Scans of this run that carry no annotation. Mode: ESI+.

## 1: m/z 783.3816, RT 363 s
89.061 / 6
107.068 / 7
133.086 / 5
171.138 / 6
225.162 / 7
227.191 / 6
331.148 / 6
407.197 / 6
449.328 / 5
483.275 / 11
541.306 / 10
543.305 / 10
601.339 / 8
602.329 / 9
603.327 / 6
661.350 / 6
663.339 / 22
663.426 / 6
664.344 / 5
669.406 / 6
701.394 / 5
719.357 / 5
719.941 / 5
721.376 / 19
722.377 / 12
723.355 / 33
724.366 / 14
751.900 / 7
778.294 / 5
779.374 / 10
779.500 / 5
780.400 / 6
780.512 / 6
781.171 / 5
781.391 / 96
783.382 / 100

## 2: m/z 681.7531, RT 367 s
89.059 / 50
113.061 / 12
121.066 / 14
124.080 / 13
131.069 / 10
133.085 / 100
144.078 / 16
165.092 / 18
166.093 / 11
175.091 / 11
177.113 / 32
188.105 / 16
190.123 / 14
191.120 / 12
210.125 / 11
221.140 / 11
232.135 / 13
247.208 / 29
254.144 / 16
273.161 / 10
291.236 / 29
355.740 / 10
407.201 / 20
451.225 / 19
495.259 / 25
613.339 / 10
657.357 / 10
674.415 / 22
674.759 / 15
675.102 / 16
676.418 / 11
678.426 / 13
678.946 / 14
679.429 / 34
680.096 / 36
681.754 / 70

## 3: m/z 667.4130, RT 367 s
85.102 / 12
87.045 / 21
89.059 / 64
102.067 / 14
121.066 / 23
131.073 / 19
133.085 / 100
146.093 / 13
147.081 / 16
168.106 / 21
177.112 / 57
195.127 / 11
199.095 / 12
210.117 / 12
221.140 / 37
232.130 / 19
243.153 / 12
247.206 / 31
254.142 / 11
265.163 / 12
287.174 / 10
291.232 / 17
311.199 / 24
314.871 / 10
407.205 / 13
437.227 / 9
451.229 / 26
495.256 / 16
660.082 / 14
661.398 / 19
665.051 / 10
665.423 / 38
665.758 / 35
667.410 / 77

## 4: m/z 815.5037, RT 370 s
87.043 / 11
89.059 / 24
121.064 / 8
124.080 / 4
127.148 / 5
131.069 / 4
133.085 / 42
144.076 / 4
146.095 / 5
155.101 / 6
166.090 / 6
175.096 / 5
177.111 / 25
221.139 / 18
222.145 / 4
227.202 / 6
243.154 / 6
247.207 / 13
265.165 / 5
291.232 / 14
292.235 / 9
309.190 / 7
335.258 / 6
363.175 / 4
407.208 / 4
451.228 / 8
772.436 / 6
804.498 / 7
805.001 / 5
811.542 / 9
812.029 / 6
812.479 / 5
812.546 / 7
812.915 / 4
813.011 / 100
813.515 / 91

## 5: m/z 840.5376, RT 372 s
133.086 / 2
227.199 / 3
228.203 / 2
639.355 / 2
836.588 / 2
837.505 / 7
838.007 / 6
838.506 / 3
839.009 / 1
840.538 / 100

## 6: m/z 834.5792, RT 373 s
89.059 / 8
133.086 / 10
177.113 / 4
227.202 / 100
228.206 / 15
229.210 / 1
639.361 / 1
773.526 / 3
774.534 / 1
817.554 / 3
818.558 / 1
834.580 / 49

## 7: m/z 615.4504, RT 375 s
89.059 / 6
133.086 / 7
177.112 / 3
221.140 / 1
227.201 / 100
228.205 / 15
229.208 / 2
419.226 / 1
597.422 / 15
598.425 / 5
599.426 / 1
615.450 / 16

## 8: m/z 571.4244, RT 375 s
89.059 / 4
133.085 / 5
177.113 / 3
221.138 / 1
227.201 / 100
228.205 / 17
229.207 / 2
375.202 / 1
553.394 / 15
554.397 / 5
555.403 / 1
571.425 / 9

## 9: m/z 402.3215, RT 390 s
81.070 / 4
93.069 / 7
95.083 / 8
102.055 / 10
121.103 / 4
155.101 / 4
161.128 / 4
199.132 / 5
252.266 / 6
253.202 / 4
254.281 / 7
264.267 / 54
265.251 / 32
281.981 / 4
282.280 / 84
283.286 / 7
294.282 / 4
300.293 / 6
306.283 / 12
312.275 / 4
324.288 / 48
325.275 / 4
325.300 / 10
326.297 / 6
328.275 / 4
337.328 / 5
342.247 / 7
342.303 / 100
343.306 / 31
344.305 / 4
345.248 / 4
373.343 / 4
384.312 / 55
385.319 / 14
386.334 / 4
399.320 / 4

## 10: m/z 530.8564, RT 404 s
81.070 / 4
83.046 / 3
89.059 / 15
95.086 / 3
105.078 / 3
115.074 / 4
133.084 / 7
177.113 / 14
205.196 / 2
208.188 / 2
211.205 / 3
243.183 / 3
254.146 / 4
255.232 / 100
256.237 / 21
257.235 / 4
274.194 / 3
285.323 / 2
315.227 / 6
315.716 / 3
329.242 / 3
333.193 / 3
353.223 / 3
410.316 / 3
426.248 / 3
443.255 / 5
471.248 / 2
522.341 / 5
522.833 / 3
523.345 / 4
524.113 / 3
528.071 / 3
528.797 / 3
529.307 / 11
530.859 / 6

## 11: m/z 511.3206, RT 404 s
87.046 / 3
87.081 / 2
89.058 / 6
90.062 / 3
95.084 / 2
131.071 / 2
133.085 / 11
134.091 / 3
161.133 / 2
177.113 / 8
221.134 / 3
227.203 / 9
255.232 / 100
256.235 / 22
315.219 / 5
315.882 / 3
327.199 / 5
333.192 / 3
395.232 / 2
491.364 / 2
500.330 / 3
508.306 / 3
508.854 / 2
509.307 / 4
511.320 / 96

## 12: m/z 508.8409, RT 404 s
80.053 / 2
89.056 / 9
95.087 / 2
109.103 / 2
117.090 / 3
133.086 / 9
166.090 / 2
177.111 / 8
209.188 / 2
210.111 / 2
211.204 / 2
215.178 / 3
227.202 / 7
232.133 / 5
255.232 / 100
256.236 / 16
265.169 / 2
293.707 / 3
327.202 / 3
331.197 / 2
331.265 / 3
377.212 / 3
387.256 / 2
395.227 / 3
447.275 / 3
505.296 / 3
507.297 / 12
508.845 / 3

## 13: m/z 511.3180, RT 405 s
81.030 / 2
81.070 / 2
89.059 / 12
102.066 / 1
117.092 / 3
118.081 / 1
121.100 / 1
133.087 / 6
144.078 / 3
166.087 / 3
175.137 / 2
177.114 / 8
188.102 / 3
210.115 / 3
211.207 / 3
221.136 / 2
227.202 / 13
232.131 / 1
233.178 / 1
251.189 / 2
253.219 / 2
254.154 / 2
255.232 / 75
256.236 / 12
257.239 / 2
315.215 / 2
315.717 / 1
331.273 / 2
500.327 / 3
500.841 / 3
508.298 / 3
508.845 / 3
509.277 / 1
509.334 / 2
509.419 / 2
511.318 / 100

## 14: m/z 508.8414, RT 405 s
81.069 / 3
87.043 / 3
89.060 / 12
95.083 / 3
109.101 / 4
115.075 / 2
123.117 / 2
133.088 / 9
166.089 / 6
177.113 / 8
210.117 / 3
211.200 / 3
221.144 / 3
227.202 / 26
233.169 / 2
249.248 / 2
255.192 / 2
255.233 / 100
256.235 / 25
281.735 / 2
333.184 / 3
377.216 / 2
387.253 / 2
388.251 / 2
395.218 / 3
401.254 / 2
447.277 / 3
500.327 / 4
500.830 / 4
505.315 / 2
506.330 / 2
507.297 / 9
508.845 / 7

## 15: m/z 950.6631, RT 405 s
87.043 / 3
89.059 / 7
132.072 / 1
133.087 / 10
134.087 / 2
167.108 / 2
171.114 / 1
173.133 / 1
175.094 / 2
177.113 / 3
187.154 / 1
199.153 / 2
251.187 / 1
253.218 / 1
255.232 / 100
256.236 / 16
257.237 / 2
307.218 / 1
387.316 / 2
437.238 / 1
631.838 / 1
632.445 / 1
638.358 / 1
691.623 / 1
715.417 / 1
727.410 / 3
728.413 / 1
735.385 / 1
775.429 / 1
836.911 / 1
895.481 / 2
933.651 / 2
940.583 / 1
946.548 / 2
947.615 / 2
950.663 / 48

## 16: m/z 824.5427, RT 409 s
255.233 / 3
256.235 / 2
595.333 / 2
820.591 / 2
824.543 / 100

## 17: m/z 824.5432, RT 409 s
255.232 / 2
256.236 / 2
595.329 / 2
820.593 / 2
821.590 / 1
824.543 / 100

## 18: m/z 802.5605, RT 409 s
87.043 / 1
89.060 / 5
133.085 / 8
177.112 / 5
255.186 / 1
255.232 / 100
256.236 / 15
257.237 / 1
265.166 / 1
299.258 / 1
309.190 / 1
343.282 / 1
387.311 / 3
388.314 / 1
799.515 / 1
802.558 / 6

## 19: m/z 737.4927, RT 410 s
507.279 / 1
735.487 / 100
737.493 / 11

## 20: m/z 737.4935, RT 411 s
507.279 / 1
735.487 / 100
737.494 / 11

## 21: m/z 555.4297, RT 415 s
89.060 / 3
133.086 / 4
177.111 / 1
255.233 / 100
256.236 / 17
257.240 / 2
331.172 / 1
537.401 / 17
538.403 / 6
539.401 / 1
555.431 / 8

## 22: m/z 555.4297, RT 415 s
89.059 / 3
133.086 / 3
177.112 / 2
255.232 / 100
256.236 / 18
257.238 / 2
537.400 / 23
538.404 / 8
539.405 / 1
555.431 / 11

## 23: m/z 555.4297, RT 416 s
89.059 / 2
133.086 / 3
177.113 / 1
255.232 / 100
256.236 / 17
257.239 / 2
331.173 / 1
537.399 / 16
538.402 / 5
553.338 / 1
555.429 / 6

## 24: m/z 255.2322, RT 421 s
142.122 / 7
255.233 / 100

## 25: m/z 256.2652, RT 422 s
88.075 / 3
111.080 / 2
121.065 / 2
123.118 / 2
181.167 / 3
185.162 / 2
211.098 / 2
214.215 / 2
221.217 / 2
237.214 / 3
239.152 / 1
256.264 / 100

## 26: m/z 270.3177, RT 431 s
97.104 / 7
165.171 / 11
179.167 / 5
184.136 / 7
195.022 / 12
204.049 / 9
219.212 / 6
228.237 / 7
230.216 / 8
241.733 / 10
270.317 / 100

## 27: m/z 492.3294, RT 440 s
81.069 / 3
83.085 / 3
85.028 / 2
89.060 / 9
95.084 / 3
109.104 / 5
133.085 / 12
143.106 / 2
144.078 / 2
166.088 / 3
177.115 / 9
188.098 / 4
189.163 / 2
199.125 / 2
199.171 / 3
221.219 / 2
232.123 / 2
239.241 / 3
255.231 / 3
282.252 / 2
283.263 / 100
284.266 / 14
285.274 / 3
329.230 / 2
333.189 / 2
338.253 / 2
355.255 / 2
356.260 / 2
357.276 / 9
358.285 / 4
362.226 / 2
421.244 / 2
489.315 / 2
490.385 / 6

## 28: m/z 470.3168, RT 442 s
81.066 / 3
83.086 / 3
85.100 / 3
89.061 / 3
95.085 / 11
97.101 / 4
109.102 / 3
121.099 / 3
123.117 / 5
133.085 / 9
135.115 / 2
144.078 / 2
166.089 / 4
171.130 / 2
175.096 / 3
177.113 / 2
179.937 / 2
188.070 / 5
188.104 / 6
199.167 / 2
205.094 / 4
221.137 / 3
239.236 / 3
240.240 / 5
254.120 / 2
257.225 / 2
282.317 / 2
283.263 / 100
284.267 / 30
298.168 / 2
351.201 / 4
423.354 / 2
467.288 / 3
467.328 / 2
468.360 / 3
470.315 / 14

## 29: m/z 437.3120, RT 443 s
85.099 / 6
87.041 / 5
89.060 / 24
91.072 / 2
95.084 / 4
98.983 / 24
102.066 / 5
107.070 / 5
111.116 / 2
117.087 / 2
125.132 / 2
131.086 / 2
133.087 / 27
177.110 / 16
199.130 / 2
199.169 / 2
219.136 / 4
221.136 / 2
223.159 / 2
227.206 / 2
239.236 / 18
257.137 / 2
283.166 / 3
283.262 / 100
284.268 / 19
285.268 / 3
310.169 / 3
310.206 / 2
320.297 / 3
353.222 / 2
374.187 / 3
377.268 / 2
378.274 / 5
399.334 / 3
435.304 / 5
435.367 / 2

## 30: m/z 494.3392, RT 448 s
89.059 / 13
97.070 / 8
97.099 / 5
102.073 / 6
114.091 / 4
121.065 / 4
124.085 / 9
125.134 / 4
131.091 / 5
133.085 / 22
150.137 / 6
151.146 / 5
175.104 / 8
177.115 / 20
177.151 / 6
222.193 / 7
227.143 / 9
239.238 / 6
255.234 / 21
256.235 / 8
282.335 / 5
282.888 / 6
283.174 / 7
283.264 / 100
284.267 / 29
309.240 / 4
309.288 / 30
310.281 / 14
337.254 / 6
371.218 / 5
377.286 / 4
398.310 / 5
415.250 / 5
459.281 / 6
476.382 / 4
492.319 / 10

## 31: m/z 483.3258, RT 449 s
81.075 / 18
99.045 / 18
102.071 / 16
112.045 / 15
120.049 / 20
121.085 / 22
134.088 / 13
157.102 / 24
157.864 / 26
177.114 / 17
191.178 / 19
199.131 / 26
206.195 / 14
232.180 / 20
247.216 / 16
247.244 / 22
248.085 / 16
253.176 / 13
255.223 / 18
264.236 / 18
265.253 / 38
283.286 / 17
309.276 / 100
336.325 / 46
380.348 / 18
426.327 / 51
427.324 / 18
439.356 / 26
462.397 / 18
464.275 / 16
468.361 / 14
481.260 / 23
481.315 / 24
481.371 / 18
481.508 / 17
481.550 / 24

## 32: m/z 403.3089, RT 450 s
119.069 / 2
120.080 / 13
166.087 / 11
193.919 / 1
283.263 / 100
284.267 / 16
285.269 / 3
401.282 / 1

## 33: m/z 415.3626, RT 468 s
83.085 / 3
85.099 / 3
95.086 / 2
99.044 / 2
111.117 / 10
119.082 / 3
121.074 / 3
124.087 / 3
125.134 / 2
130.081 / 3
150.051 / 2
151.076 / 100
152.079 / 15
164.081 / 2
165.091 / 4
166.096 / 2
173.081 / 2
176.082 / 2
176.123 / 2
177.089 / 16
191.108 / 38
192.117 / 2
205.124 / 6
205.235 / 2
206.121 / 2
221.074 / 5
222.023 / 2
245.164 / 3
307.245 / 2
309.280 / 5
311.293 / 3
395.361 / 2
397.330 / 2
412.400 / 2
413.290 / 2
413.338 / 2

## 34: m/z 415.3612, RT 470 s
85.030 / 3
89.050 / 4
98.983 / 4
109.101 / 4
111.117 / 3
120.051 / 3
121.100 / 3
129.069 / 5
132.083 / 4
135.082 / 4
150.069 / 3
150.950 / 4
151.075 / 100
152.077 / 5
153.081 / 3
161.135 / 4
177.088 / 19
191.109 / 24
192.116 / 5
199.167 / 3
205.120 / 6
217.108 / 3
219.139 / 2
247.130 / 5
247.184 / 3
267.271 / 2
269.185 / 2
271.199 / 2
273.220 / 4
276.729 / 2
333.282 / 4
347.838 / 5
355.195 / 3
380.340 / 2
413.249 / 4
413.332 / 6

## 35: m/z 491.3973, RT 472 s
77.006 / 8
89.060 / 17
95.084 / 5
97.101 / 4
123.045 / 6
124.109 / 6
133.070 / 6
133.088 / 11
165.161 / 4
171.137 / 36
177.107 / 11
182.159 / 6
199.175 / 14
200.165 / 5
206.140 / 7
221.140 / 7
225.192 / 8
228.220 / 9
255.223 / 5
256.324 / 6
260.238 / 6
265.056 / 6
283.174 / 6
283.262 / 5
297.280 / 100
298.282 / 40
299.279 / 5
311.294 / 76
321.125 / 13
371.231 / 9
377.201 / 7
378.186 / 4
433.249 / 13
457.276 / 6
475.387 / 5
489.319 / 4

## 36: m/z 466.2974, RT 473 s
79.053 / 18
83.084 / 16
89.060 / 18
97.098 / 19
99.045 / 29
102.069 / 18
121.099 / 21
123.124 / 15
126.024 / 56
133.106 / 17
137.133 / 20
151.100 / 18
163.142 / 17
175.144 / 18
177.109 / 16
179.057 / 16
179.148 / 23
181.099 / 20
189.164 / 16
195.120 / 22
201.165 / 18
205.126 / 19
219.212 / 21
227.022 / 17
290.143 / 16
295.121 / 16
297.278 / 45
311.290 / 27
323.281 / 17
342.292 / 25
344.188 / 18
405.297 / 62
408.803 / 23
463.331 / 37
464.333 / 43
466.295 / 100

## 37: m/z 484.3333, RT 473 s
76.055 / 2
82.076 / 3
83.086 / 4
85.099 / 8
87.045 / 5
89.059 / 19
95.086 / 4
99.113 / 2
103.038 / 2
113.129 / 3
117.089 / 2
123.113 / 4
127.149 / 4
133.084 / 4
137.133 / 4
144.073 / 4
164.104 / 2
185.155 / 3
188.097 / 4
210.119 / 2
227.196 / 2
255.230 / 6
267.268 / 5
268.292 / 3
311.296 / 100
312.296 / 26
315.120 / 2
352.206 / 3
479.259 / 3
481.265 / 3
481.350 / 3
482.413 / 4
482.481 / 2

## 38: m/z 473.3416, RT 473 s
80.055 / 2
81.069 / 4
85.104 / 2
89.059 / 20
98.984 / 2
109.058 / 1
109.102 / 5
115.111 / 4
117.090 / 8
121.097 / 2
123.116 / 2
131.068 / 2
133.085 / 26
143.107 / 2
155.101 / 2
171.136 / 3
175.100 / 5
175.135 / 2
177.115 / 4
199.169 / 3
201.110 / 3
221.139 / 5
227.208 / 2
267.255 / 2
267.286 / 2
283.248 / 2
291.315 / 2
299.863 / 2
310.385 / 2
311.295 / 100
312.297 / 13
324.331 / 3
397.252 / 2
470.357 / 3
471.322 / 5
471.356 / 3

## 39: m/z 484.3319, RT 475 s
81.074 / 2
83.085 / 2
85.100 / 2
89.059 / 10
95.084 / 3
97.100 / 5
99.042 / 2
109.101 / 4
111.114 / 2
117.095 / 2
131.069 / 2
133.087 / 10
166.090 / 3
173.149 / 2
177.113 / 4
177.165 / 4
188.097 / 2
210.116 / 8
221.137 / 2
232.132 / 2
254.151 / 2
267.269 / 5
268.276 / 2
311.185 / 2
311.294 / 100
312.298 / 24
351.211 / 2
377.215 / 2
378.219 / 2
421.237 / 1
465.430 / 1
481.263 / 4
481.359 / 4
482.261 / 2
482.367 / 3

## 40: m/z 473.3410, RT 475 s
80.055 / 3
87.044 / 4
89.059 / 18
90.062 / 2
91.064 / 2
95.084 / 1
102.068 / 2
105.059 / 2
109.102 / 3
115.117 / 2
117.089 / 3
120.081 / 1
124.059 / 2
124.080 / 2
131.070 / 3
133.054 / 2
133.086 / 31
135.097 / 2
155.099 / 4
161.122 / 2
164.084 / 1
175.101 / 2
175.132 / 2
177.112 / 16
199.167 / 2
219.125 / 2
221.135 / 3
221.158 / 1
249.258 / 1
265.163 / 2
267.280 / 2
311.244 / 2
311.295 / 100
312.298 / 26
313.308 / 3
471.332 / 2

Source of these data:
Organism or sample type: Homo sapiens
Mass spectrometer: maXis
Preparation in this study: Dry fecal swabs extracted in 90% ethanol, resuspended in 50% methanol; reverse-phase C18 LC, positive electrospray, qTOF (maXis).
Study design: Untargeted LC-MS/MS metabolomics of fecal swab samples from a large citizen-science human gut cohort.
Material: feces
Extract: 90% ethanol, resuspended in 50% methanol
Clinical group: unhealthy (not otherwise specified)
Title: AmericanGut3K dataset
